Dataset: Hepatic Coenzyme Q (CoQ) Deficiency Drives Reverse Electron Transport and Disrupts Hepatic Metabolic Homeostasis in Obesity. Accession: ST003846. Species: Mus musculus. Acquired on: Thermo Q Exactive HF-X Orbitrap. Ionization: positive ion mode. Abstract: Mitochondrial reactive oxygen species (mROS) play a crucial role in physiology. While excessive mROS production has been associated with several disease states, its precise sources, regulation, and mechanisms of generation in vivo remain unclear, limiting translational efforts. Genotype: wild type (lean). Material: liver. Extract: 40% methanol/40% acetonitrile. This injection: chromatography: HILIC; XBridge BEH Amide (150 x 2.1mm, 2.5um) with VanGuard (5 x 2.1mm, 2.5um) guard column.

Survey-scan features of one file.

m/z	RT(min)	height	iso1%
404.017	9.19	5.7e4	-
261.077	9.19	4.9e4	-
474.174	9.19	4.8e4	-
302.064	9.19	4.0e4	-
248.035	9.19	3.7e4	-
72.082	9.19	3.0e4	-
457.161	9.19	2.6e4	-
390.989	9.22	1.1e5	-
342.070	9.22	9.8e4	-
192.040	9.22	8.8e4	-
310.176	9.22	5.6e4	-
227.066	9.22	4.7e4	-
466.975	9.22	3.9e4	-
444.994	9.22	3.0e4	-
210.074	9.22	2.7e4	-
240.171	9.22	2.7e4	-
232.062	9.22	2.0e4	-
145.097	9.22	1.9e4	-
292.114	9.24	2.6e4	-
226.081	9.24	2.5e4	-
303.087	9.24	2.2e4	-
292.127	9.24	2.2e4	-
221.090	9.24	2.0e4	-
204.940	9.26	4.6e4	-
202.922	9.26	3.8e4	-
168.946	9.26	3.7e4	-
360.129	9.26	3.4e4	-
144.928	9.26	3.1e4	-
336.153	9.26	1.8e4	-
180.088	9.28	1.8e5	-
280.092	9.28	5.2e4	-
244.932	9.28	3.8e4	-
162.929	9.28	3.2e4	-
99.532	9.28	2.3e4	-
393.018	9.31	1.1e5	-
226.116	9.31	9.0e4	-
188.593	9.31	4.4e4	-
197.107	9.31	3.6e4	-
204.135	9.31	3.6e4	-
208.074	9.31	3.5e4	-
277.072	9.31	2.5e4	-
403.151	9.31	2.3e4	-
386.124	9.33	6.4e4	-
345.127	9.33	6.1e4	-
605.009	9.33	5.1e4	-
186.053	9.33	3.9e4	-
259.061	9.33	3.3e4	-
315.087	9.33	2.6e4	-
133.076	9.33	2.0e4	-
281.049	9.35	2.2e5	-
611.027	9.35	1.4e5	15
346.041	9.35	1.1e5	-
112.051	9.35	8.9e4	-
263.038	9.35	8.1e4	-
633.009	9.35	7.0e4	-
426.992	9.35	6.0e4	-
307.033	9.35	4.1e4	-
626.991	9.35	4.0e4	-
189.074	9.35	3.2e4	-
338.075	9.35	2.8e4	-
297.023	9.35	2.6e4	-
252.078	9.35	2.6e4	-
282.048	9.35	2.5e4	-
254.976	9.35	2.0e4	-
344.114	9.35	1.9e4	-
290.085	9.35	1.9e4	-
359.125	9.37	2.3e5	-
527.159	9.37	6.0e4	28
289.072	9.37	4.9e4	-
213.098	9.37	2.8e4	-
284.053	9.39	6.2e4	-
371.164	9.39	2.4e4	-
302.064	9.39	1.9e4	-
282.119	9.39	1.8e4	-
263.124	9.41	1.6e5	-
295.150	9.41	1.1e5	-
156.042	9.41	9.3e4	-
230.096	9.41	4.3e4	-
134.045	9.41	4.0e4	-
522.204	9.41	3.0e4	-
148.080	9.41	2.4e4	-
120.066	9.41	2.1e4	-
159.113	9.41	1.9e4	-
140.986	9.41	1.8e4	-
273.120	9.43	5.5e4	-
358.107	9.43	2.4e4	-
217.950	9.43	2.0e4	-
156.077	9.46	2.1e5	-
164.930	9.46	1.7e5	-
262.907	9.46	1.2e5	-
177.958	9.46	8.8e4	-
218.984	9.46	7.8e4	-
186.912	9.46	5.3e4	-
240.925	9.46	4.0e4	-
237.979	9.46	3.9e4	-
300.892	9.46	3.6e4	-
382.866	9.46	3.5e4	-
256.890	9.46	2.9e4	-
324.928	9.46	2.2e4	-
380.858	9.46	2.2e4	-
